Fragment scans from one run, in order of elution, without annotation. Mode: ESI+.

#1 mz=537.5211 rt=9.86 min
(176.803 3), (280.260 4), (281.297 12), (282.280 100), (283.285 17), (284.283 3), (299.307 32), (300.313 10), (310.317 3), (371.164 4)

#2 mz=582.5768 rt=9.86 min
(186.994 4), (281.296 26), (282.281 100), (283.284 26), (284.284 6), (299.308 40), (300.311 14), (537.540 14), (538.540 6), (539.536 4)

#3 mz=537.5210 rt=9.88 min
(79.069 3), (219.102 3), (271.290 3), (281.297 14), (282.281 100), (283.285 15), (299.309 19), (300.307 6), (338.161 3), (453.251 3)

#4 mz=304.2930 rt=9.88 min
(91.055 31), (94.082 12), (113.060 16), (136.118 13), (162.022 12), (189.052 13), (212.240 100), (213.241 14), (233.136 12), (302.236 13)

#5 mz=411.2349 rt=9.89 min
(104.990 12), (146.940 14), (224.876 14), (329.114 24), (329.245 100), (330.238 25), (331.246 19), (335.104 13), (349.165 12), (371.191 14)

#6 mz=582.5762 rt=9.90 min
(281.297 24), (282.282 100), (283.285 28), (284.285 3), (299.307 43), (300.309 14), (310.320 3), (519.535 5), (537.537 17), (538.540 9)

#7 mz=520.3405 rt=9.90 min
(251.050 28), (307.114 37), (308.129 22), (363.175 100), (364.175 23), (364.229 25), (419.240 52), (475.301 19), (517.358 30), (518.364 20)

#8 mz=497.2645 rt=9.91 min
(172.980 54), (199.153 41), (209.168 43), (233.149 39), (283.056 44), (285.282 38), (336.978 43), (415.271 51), (441.221 100), (494.566 48)

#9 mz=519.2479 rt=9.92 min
(104.991 21), (184.889 15), (251.048 31), (307.110 100), (363.172 68), (364.176 27), (419.232 42), (420.237 22), (475.296 17), (504.245 15)

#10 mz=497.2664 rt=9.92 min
(134.103 26), (187.001 42), (254.984 42), (284.058 36), (310.973 28), (357.159 27), (385.143 30), (431.306 30), (441.216 100), (495.695 29)

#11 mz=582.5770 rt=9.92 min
(187.000 4), (281.297 36), (282.283 100), (283.286 24), (299.309 42), (300.312 8), (519.259 5), (537.537 21), (538.540 12), (541.361 4)

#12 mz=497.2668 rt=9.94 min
(184.984 14), (269.878 14), (309.133 19), (364.174 17), (385.156 15), (413.273 14), (421.236 24), (441.219 100), (442.230 34), (494.575 14)

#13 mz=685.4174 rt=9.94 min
(186.997 5), (497.291 5), (519.265 100), (520.266 43), (520.343 5), (521.272 11), (532.406 5), (553.335 7), (601.263 6), (683.277 4)

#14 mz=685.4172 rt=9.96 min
(421.704 3), (495.256 3), (497.281 4), (519.262 100), (520.267 32), (521.275 7), (552.326 4), (609.391 3), (683.264 5), (683.412 6)

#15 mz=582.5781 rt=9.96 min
(184.885 5), (266.893 3), (281.298 28), (282.281 100), (283.284 18), (284.287 4), (299.307 45), (300.311 20), (537.541 16), (538.541 8)

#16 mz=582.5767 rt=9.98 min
(228.220 3), (281.297 34), (282.282 100), (283.285 20), (284.287 3), (299.307 43), (300.310 11), (519.258 4), (537.538 14), (538.544 11)

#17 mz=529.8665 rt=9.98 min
(113.092 53), (117.092 53), (133.086 100), (144.082 97), (228.202 54), (280.976 53), (384.242 68), (457.341 55), (488.328 74), (523.260 53)

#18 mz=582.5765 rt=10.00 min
(186.995 10), (281.296 25), (282.281 100), (283.285 26), (284.292 5), (299.308 39), (300.314 11), (519.265 5), (537.538 23), (538.539 14)

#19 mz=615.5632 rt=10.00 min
(225.091 40), (227.200 100), (369.164 38), (388.860 41), (433.684 38), (453.154 62), (453.247 40), (497.291 42), (559.531 43), (576.913 46)

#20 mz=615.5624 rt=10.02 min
(184.898 88), (269.007 77), (286.836 78), (337.106 77), (371.171 89), (394.870 95), (468.865 80), (546.902 81), (613.557 100), (613.589 84)

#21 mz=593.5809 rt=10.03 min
(122.095 27), (190.027 19), (199.119 16), (268.998 40), (282.285 17), (309.323 32), (310.313 100), (327.338 38), (327.379 15), (348.907 22)

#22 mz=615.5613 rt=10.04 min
(133.083 50), (144.083 61), (181.121 53), (184.895 100), (188.007 53), (244.861 56), (252.879 53), (346.790 71), (371.173 63), (498.274 53)

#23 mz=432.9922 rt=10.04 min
(104.989 55), (107.022 12), (148.899 13), (167.163 14), (184.025 12), (184.889 48), (185.887 12), (186.997 100), (207.873 12), (220.036 16)

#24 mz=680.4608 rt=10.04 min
(439.206 24), (440.203 19), (495.267 100), (519.261 29), (551.328 97), (552.335 30), (607.391 81), (608.397 36), (663.455 57), (664.457 33)

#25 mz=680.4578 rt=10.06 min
(439.208 23), (495.269 100), (496.274 27), (519.265 34), (551.331 78), (552.339 25), (607.393 51), (608.395 33), (663.455 37), (664.455 19)

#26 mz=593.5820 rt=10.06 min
(186.993 26), (210.202 14), (227.200 12), (268.994 32), (309.323 17), (310.313 100), (311.319 21), (327.344 24), (328.346 16), (333.193 14)

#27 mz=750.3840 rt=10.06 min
(177.123 7), (269.999 8), (332.138 7), (520.268 9), (653.272 7), (709.383 100), (710.384 43), (711.382 52), (712.380 18), (713.386 15)

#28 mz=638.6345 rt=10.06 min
(156.119 12), (309.334 19), (310.315 100), (311.318 13), (327.341 19), (328.339 16), (560.501 15), (560.542 12), (593.602 16), (594.602 13)

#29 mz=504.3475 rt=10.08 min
(235.056 20), (291.117 72), (292.118 13), (347.178 100), (348.185 23), (349.195 9), (403.239 44), (404.239 10), (459.310 18), (501.367 7)

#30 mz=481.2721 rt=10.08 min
(133.092 74), (169.993 78), (184.172 77), (184.987 73), (185.895 67), (227.200 100), (236.061 85), (254.873 79), (277.189 73), (361.139 81)

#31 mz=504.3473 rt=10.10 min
(124.084 14), (124.843 13), (235.049 29), (291.119 66), (292.120 15), (347.181 100), (348.184 44), (403.236 37), (501.383 14), (502.386 16)

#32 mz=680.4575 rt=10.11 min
(439.210 26), (495.269 80), (496.272 33), (519.260 30), (551.332 100), (552.332 51), (607.393 79), (608.401 40), (663.454 56), (664.462 35)

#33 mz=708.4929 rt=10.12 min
(439.204 10), (495.267 94), (496.274 31), (551.332 100), (552.333 36), (607.392 86), (608.396 35), (609.394 9), (663.456 82), (664.457 35)

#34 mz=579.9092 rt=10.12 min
(173.157 13), (227.212 14), (281.299 51), (282.281 100), (283.282 16), (299.307 47), (300.314 13), (537.536 32), (538.531 21), (576.395 13)

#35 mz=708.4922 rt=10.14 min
(439.208 23), (495.267 91), (496.271 36), (551.332 100), (552.334 38), (607.393 86), (608.400 28), (609.399 16), (663.456 84), (664.460 43)

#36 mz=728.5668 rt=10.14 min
(97.108 6), (133.088 15), (177.114 19), (341.347 5), (681.435 5), (685.438 100), (686.438 60), (687.444 16), (688.442 7), (711.547 5)

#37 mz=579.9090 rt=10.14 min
(115.117 10), (173.153 10), (266.897 11), (281.294 30), (282.283 100), (283.278 17), (299.304 32), (437.869 10), (478.877 20), (537.532 10)

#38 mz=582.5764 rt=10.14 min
(173.152 9), (185.140 8), (281.295 23), (282.283 100), (283.283 21), (284.301 10), (299.309 58), (300.307 11), (537.539 16), (538.541 20)

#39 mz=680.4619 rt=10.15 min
(439.202 16), (495.266 94), (496.273 34), (551.330 100), (552.332 38), (553.335 23), (607.393 86), (608.402 25), (663.458 51), (664.462 37)

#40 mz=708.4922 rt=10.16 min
(439.206 22), (495.269 100), (496.273 19), (551.332 86), (552.336 41), (607.391 73), (608.400 29), (663.458 51), (664.461 31), (665.459 11)

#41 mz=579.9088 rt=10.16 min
(173.155 14), (245.902 12), (281.295 18), (282.282 100), (283.286 26), (299.310 42), (300.320 18), (310.306 10), (437.877 12), (537.539 20)

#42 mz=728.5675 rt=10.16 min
(133.085 6), (146.097 5), (177.112 10), (469.366 6), (626.402 7), (685.434 100), (686.440 49), (687.447 27), (688.474 6), (728.567 9)

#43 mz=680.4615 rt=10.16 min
(439.203 28), (495.271 95), (496.270 39), (519.264 17), (551.331 68), (552.333 45), (607.393 100), (608.401 40), (663.455 43), (664.456 25)

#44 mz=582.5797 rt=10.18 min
(129.980 11), (184.892 14), (281.298 82), (282.282 100), (283.289 50), (299.307 63), (300.311 23), (310.306 19), (535.408 11), (537.535 47)

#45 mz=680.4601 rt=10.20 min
(439.205 20), (495.271 98), (496.268 29), (551.334 100), (552.332 25), (607.396 97), (608.398 36), (663.457 80), (664.452 27), (665.456 23)

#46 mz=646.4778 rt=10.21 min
(154.983 82), (174.127 90), (175.107 82), (177.117 100), (184.901 85), (184.974 92), (186.125 97), (265.162 90), (517.007 84), (565.044 79)

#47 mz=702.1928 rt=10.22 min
(223.066 40), (281.052 31), (285.012 23), (299.064 29), (341.022 23), (355.073 100), (356.073 32), (359.032 23), (371.103 20), (429.089 23)

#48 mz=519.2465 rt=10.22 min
(184.891 57), (227.206 32), (251.044 54), (269.101 32), (307.103 35), (363.180 40), (364.174 41), (417.253 34), (504.045 35), (517.376 100)

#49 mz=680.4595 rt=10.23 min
(439.204 18), (495.269 100), (496.275 37), (551.336 65), (552.333 37), (553.343 14), (607.394 81), (608.398 32), (663.455 49), (664.461 19)

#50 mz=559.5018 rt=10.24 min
(184.890 11), (187.018 6), (255.121 5), (308.299 5), (314.935 5), (485.867 5), (519.271 7), (556.212 5), (557.442 100), (557.601 5)

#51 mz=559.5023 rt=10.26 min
(105.005 14), (164.919 10), (170.157 12), (187.033 11), (236.964 11), (332.182 11), (473.353 10), (478.880 18), (519.260 14), (557.441 100)

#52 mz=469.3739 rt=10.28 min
(104.989 78), (105.003 71), (184.886 78), (278.984 100), (281.897 65), (309.132 68), (324.861 65), (385.184 71), (385.309 71), (397.286 82)

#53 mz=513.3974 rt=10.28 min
(104.992 34), (171.142 39), (177.124 38), (184.896 31), (187.000 100), (233.162 37), (266.902 47), (269.005 48), (371.176 37), (373.895 32)

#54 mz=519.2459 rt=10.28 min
(73.012 30), (104.991 31), (184.886 41), (199.176 30), (209.129 32), (227.203 30), (307.104 37), (362.274 31), (363.181 35), (517.377 100)

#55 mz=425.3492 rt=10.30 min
(70.006 90), (126.090 95), (155.112 71), (177.047 100), (184.887 71), (215.147 75), (256.160 68), (280.080 69), (281.293 80), (339.242 80)

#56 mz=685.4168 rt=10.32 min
(177.114 56), (188.103 54), (441.214 58), (496.271 50), (519.257 100), (552.350 88), (553.337 72), (609.401 49), (664.426 56), (665.467 94)

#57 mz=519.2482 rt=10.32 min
(88.928 59), (105.996 46), (164.924 46), (184.896 48), (185.884 50), (251.041 70), (297.033 46), (363.180 100), (419.245 56), (517.374 65)

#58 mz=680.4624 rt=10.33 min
(439.203 29), (495.266 69), (496.272 13), (551.333 100), (552.334 35), (607.390 80), (608.400 24), (609.410 11), (663.458 72), (664.462 45)

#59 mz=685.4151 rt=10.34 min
(360.044 37), (493.882 30), (497.271 43), (519.264 61), (520.278 59), (553.344 31), (554.327 31), (609.402 100), (683.416 31), (683.513 30)

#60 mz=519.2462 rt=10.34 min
(104.993 31), (129.984 38), (184.902 33), (185.903 37), (189.978 30), (307.120 74), (363.177 33), (419.237 30), (501.534 36), (517.378 100)

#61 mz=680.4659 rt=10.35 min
(439.203 22), (440.210 11), (495.267 100), (496.273 19), (551.331 92), (552.342 36), (607.392 75), (608.394 31), (663.459 55), (664.455 24)

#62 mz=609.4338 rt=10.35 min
(173.155 79), (231.196 39), (281.295 62), (282.287 100), (299.306 55), (310.317 62), (311.322 40), (327.345 47), (355.077 59), (566.561 52)

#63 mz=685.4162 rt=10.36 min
(340.837 62), (385.144 72), (430.093 61), (440.208 82), (496.280 87), (519.255 90), (520.253 100), (609.400 92), (610.419 71), (683.425 84)

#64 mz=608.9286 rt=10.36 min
(173.159 78), (281.295 90), (282.284 83), (283.285 60), (299.308 74), (300.314 53), (310.311 98), (327.337 89), (355.070 100), (565.574 51)

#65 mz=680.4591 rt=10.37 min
(439.200 19), (495.269 75), (496.273 27), (551.329 100), (552.330 24), (607.393 45), (608.399 38), (663.460 57), (664.462 21), (665.457 9)

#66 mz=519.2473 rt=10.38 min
(105.000 48), (182.900 53), (184.888 97), (222.151 41), (275.032 46), (357.155 100), (475.313 48), (504.228 49), (517.364 99), (517.482 58)

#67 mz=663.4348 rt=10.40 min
(177.132 16), (327.086 16), (439.205 44), (495.270 100), (496.280 46), (551.328 55), (552.329 22), (607.401 25), (608.401 26), (661.477 28)

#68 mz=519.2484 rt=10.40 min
(78.890 56), (163.095 54), (200.064 60), (247.733 63), (249.235 60), (307.104 55), (357.153 100), (429.311 55), (513.059 57), (517.368 97)

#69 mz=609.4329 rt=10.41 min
(173.158 36), (282.282 89), (283.281 41), (299.306 44), (309.326 48), (310.318 100), (311.314 53), (327.348 33), (328.346 33), (565.573 49)

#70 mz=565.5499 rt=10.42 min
(184.892 16), (282.280 49), (283.285 22), (299.307 25), (300.315 13), (309.331 24), (310.316 100), (311.319 15), (327.351 17), (563.394 15)

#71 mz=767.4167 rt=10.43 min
(102.127 24), (347.808 11), (426.814 10), (433.839 10), (647.563 10), (685.444 100), (686.440 51), (687.454 18), (709.398 9), (728.057 10)

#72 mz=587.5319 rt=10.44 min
(184.888 59), (185.150 59), (205.000 100), (310.309 65), (339.156 59), (419.407 72), (503.314 61), (507.092 58), (524.333 82), (548.893 59)

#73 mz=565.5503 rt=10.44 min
(227.057 15), (281.302 35), (282.285 100), (283.281 22), (299.309 19), (309.331 49), (310.315 76), (311.316 42), (327.342 34), (328.342 22)

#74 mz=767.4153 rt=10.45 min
(102.131 7), (103.131 6), (393.681 5), (519.287 6), (685.330 7), (685.438 100), (686.445 41), (687.461 13), (687.517 8), (765.530 6)

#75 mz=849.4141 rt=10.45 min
(187.001 8), (188.142 6), (188.161 5), (685.443 100), (685.531 6), (686.449 40), (686.531 11), (687.450 9), (687.511 5), (688.445 5)

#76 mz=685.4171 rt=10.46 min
(442.214 25), (495.264 25), (496.273 100), (497.278 50), (552.348 28), (553.338 73), (608.397 50), (609.405 74), (664.464 38), (665.466 78)

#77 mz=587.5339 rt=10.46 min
(187.001 69), (211.911 57), (221.906 52), (233.032 79), (291.223 53), (299.325 53), (319.082 54), (558.209 56), (585.437 100), (585.553 60)

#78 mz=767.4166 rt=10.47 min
(102.127 15), (186.123 5), (357.142 4), (447.305 4), (519.257 6), (685.442 100), (686.445 52), (687.451 9), (688.445 6), (703.458 5)

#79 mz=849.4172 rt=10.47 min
(186.997 5), (244.027 4), (517.802 4), (683.285 4), (685.445 100), (686.446 44), (687.449 20), (687.456 12), (688.447 4), (703.457 5)

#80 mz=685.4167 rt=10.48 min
(440.209 44), (495.268 58), (496.282 65), (497.282 62), (551.367 34), (552.344 54), (553.338 100), (609.409 55), (610.396 31), (665.466 79)

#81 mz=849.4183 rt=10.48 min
(105.014 3), (186.998 4), (281.986 3), (685.268 3), (685.446 100), (686.447 45), (687.448 17), (688.449 3), (688.509 3), (703.429 3)

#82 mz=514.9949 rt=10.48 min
(85.926 12), (104.993 47), (184.891 26), (187.000 100), (250.025 13), (266.896 18), (266.942 15), (269.002 51), (270.017 12), (513.408 20)

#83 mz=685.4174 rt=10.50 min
(441.211 57), (496.276 74), (497.275 84), (552.339 100), (553.339 59), (554.353 46), (608.403 50), (609.421 77), (664.459 43), (665.472 82)

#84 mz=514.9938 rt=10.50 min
(104.994 20), (184.890 22), (184.984 6), (186.998 100), (224.891 7), (259.012 6), (266.895 16), (266.986 6), (269.004 31), (513.423 15)

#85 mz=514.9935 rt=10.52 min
(104.993 42), (105.995 7), (162.990 5), (184.893 23), (186.999 100), (188.006 5), (269.006 56), (269.056 5), (270.008 8), (513.428 8)

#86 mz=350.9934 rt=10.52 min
(60.057 5), (104.994 98), (105.996 5), (184.895 25), (184.987 6), (185.896 5), (186.999 100), (188.003 8), (189.002 5), (269.010 19)

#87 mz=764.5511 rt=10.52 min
(102.129 14), (187.002 5), (269.003 5), (685.446 100), (685.550 2), (686.450 39), (687.453 6)

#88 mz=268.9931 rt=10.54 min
(104.993 100), (106.997 4), (107.974 6), (128.964 7), (149.098 6), (171.977 5), (184.980 11), (186.893 5), (187.000 14), (188.004 4)

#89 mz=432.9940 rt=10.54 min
(104.994 86), (156.108 3), (184.894 12), (185.893 3), (186.950 6), (187.000 100), (188.004 7), (189.003 6), (208.993 3), (269.002 25)

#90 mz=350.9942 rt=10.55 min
(104.994 100), (106.997 3), (184.892 16), (184.983 4), (187.000 75), (188.001 3), (188.005 4), (269.005 19), (270.004 5), (291.021 3)

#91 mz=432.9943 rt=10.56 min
(100.974 2), (102.020 2), (104.993 91), (105.993 5), (184.894 8), (187.000 100), (188.003 6), (225.892 2), (269.005 25), (269.993 2)

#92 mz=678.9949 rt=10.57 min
(187.001 50), (269.005 100), (439.211 13), (495.276 37), (551.337 27), (552.340 13), (607.404 28), (608.405 15), (663.465 20), (664.472 17)

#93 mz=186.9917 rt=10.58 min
(104.993 100), (105.070 10), (106.001 9), (146.090 9), (147.106 8), (159.098 7), (160.099 14), (161.104 8), (171.111 14), (173.076 9)

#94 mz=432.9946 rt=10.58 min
(104.994 80), (184.892 4), (186.999 100), (188.001 3), (269.003 27), (270.007 4)

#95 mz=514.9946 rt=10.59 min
(104.994 46), (186.999 100), (188.002 6), (269.004 42), (270.007 3), (271.015 3)

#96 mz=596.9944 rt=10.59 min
(104.993 24), (184.893 4), (187.000 100), (188.003 3), (266.897 4), (269.005 86), (270.007 7), (271.008 2), (348.894 2), (351.007 3)

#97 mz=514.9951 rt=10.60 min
(104.993 54), (105.998 2), (184.890 3), (186.999 100), (188.003 6), (269.003 47)

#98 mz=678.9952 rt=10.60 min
(104.993 8), (186.999 60), (269.003 100), (270.006 6), (348.899 5), (351.008 8), (433.009 11), (495.271 6), (551.334 6), (607.394 6)

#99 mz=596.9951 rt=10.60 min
(104.993 28), (184.891 4), (186.998 100), (188.003 7), (266.898 4), (269.003 96), (270.006 8), (271.007 3), (348.903 4), (433.009 3)

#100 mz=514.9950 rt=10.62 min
(104.993 53), (105.997 2), (184.889 3), (186.998 100), (188.003 7), (269.003 46), (270.007 4)

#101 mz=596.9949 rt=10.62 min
(104.992 31), (184.889 5), (186.998 100), (188.002 8), (266.894 3), (269.002 71), (270.005 6), (351.001 4)

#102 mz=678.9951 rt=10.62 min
(104.993 9), (186.998 55), (269.003 100), (270.007 4), (351.008 7), (433.010 11), (495.268 4), (551.331 4), (607.398 3), (608.397 3)

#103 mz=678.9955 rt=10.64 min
(104.992 16), (186.998 62), (266.895 2), (269.003 100), (270.008 8), (351.003 5), (433.010 9), (434.014 3), (551.333 3), (663.462 2)

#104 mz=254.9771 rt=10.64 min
(91.977 9), (95.100 11), (96.129 12), (104.991 100), (106.000 12), (172.981 22), (187.009 14), (225.126 9), (253.143 12), (253.178 10)

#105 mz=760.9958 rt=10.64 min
(104.991 10), (186.998 40), (188.001 2), (269.002 100), (270.005 8), (348.902 2), (351.008 8), (433.009 17), (434.005 4), (515.011 4)

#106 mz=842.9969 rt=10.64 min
(104.991 6), (186.997 30), (269.002 100), (270.005 11), (271.006 6), (351.006 6), (433.009 43), (434.012 9), (512.903 4), (515.012 18)

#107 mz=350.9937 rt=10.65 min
(104.993 100), (105.996 4), (184.890 6), (186.998 79), (187.999 5), (269.002 14)

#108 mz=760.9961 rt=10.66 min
(104.992 7), (186.998 50), (188.003 3), (269.002 100), (270.003 4), (271.005 4), (351.008 8), (433.009 14), (434.011 3), (515.009 9)

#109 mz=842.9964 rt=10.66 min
(104.990 6), (186.998 26), (269.001 100), (270.003 6), (348.901 3), (349.888 3), (351.004 16), (352.007 3), (433.008 28), (515.009 13)

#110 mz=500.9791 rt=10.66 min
(104.993 40), (128.960 6), (172.979 21), (184.890 4), (186.998 100), (188.001 6), (244.963 4), (254.987 15), (269.002 33), (270.010 5)

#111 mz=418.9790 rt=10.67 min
(82.894 8), (90.977 9), (104.993 98), (105.028 8), (142.168 7), (172.980 43), (186.997 100), (189.007 7), (254.984 32), (268.999 9)

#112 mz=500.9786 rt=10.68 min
(104.992 62), (162.897 5), (172.982 23), (184.891 5), (184.979 4), (186.996 100), (187.999 9), (254.986 13), (268.999 23), (270.004 7)

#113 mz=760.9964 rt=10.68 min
(104.993 5), (186.997 45), (187.999 4), (269.002 100), (270.005 5), (280.957 2), (351.004 9), (418.998 2), (433.006 17), (515.007 7)

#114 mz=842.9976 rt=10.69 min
(104.993 9), (186.996 12), (187.999 7), (254.982 5), (269.001 100), (270.003 7), (351.006 8), (433.007 27), (434.006 7), (515.010 9)

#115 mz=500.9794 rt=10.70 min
(104.992 93), (172.979 46), (186.998 100), (254.988 37), (262.982 40), (269.001 31), (338.971 32), (344.979 27), (356.981 26), (420.974 32)

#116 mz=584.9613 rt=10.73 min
(104.991 49), (248.968 20), (262.983 90), (338.971 78), (339.975 24), (344.983 27), (356.981 57), (357.987 20), (420.971 100), (421.976 27)

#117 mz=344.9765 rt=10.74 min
(98.966 10), (104.990 100), (219.953 18), (253.901 11), (257.909 12), (260.959 18), (262.983 34), (278.974 12), (292.864 10), (299.197 10)

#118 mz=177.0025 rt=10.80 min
(91.069 11), (98.975 100), (100.957 11), (122.094 11), (126.971 11), (131.000 14), (131.062 12), (136.952 11), (143.959 11), (144.958 13)

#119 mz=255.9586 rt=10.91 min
(94.894 19), (114.946 22), (132.958 100), (142.952 52), (148.973 18), (150.968 35), (155.978 62), (167.976 22), (173.962 32), (191.964 33)

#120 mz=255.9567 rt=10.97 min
(114.945 34), (130.963 21), (132.958 100), (142.954 24), (149.962 28), (150.974 20), (155.973 53), (158.940 19), (173.960 29), (191.969 24)

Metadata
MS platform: impact
Study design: Marine sea surface water and sea spray aerosol samples were collected over a period of weeks in a mesocosm-type study (CAICE). Surface water was extracted on C18 or carbon (CARB) solid-phase filters and compared with aerosol samples by LC-MS.
Preparation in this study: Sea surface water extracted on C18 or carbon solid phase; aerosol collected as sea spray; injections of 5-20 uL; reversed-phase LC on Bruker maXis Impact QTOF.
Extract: C18 solid-phase filter
Material: sea surface water
Method: injection 20 uL
Data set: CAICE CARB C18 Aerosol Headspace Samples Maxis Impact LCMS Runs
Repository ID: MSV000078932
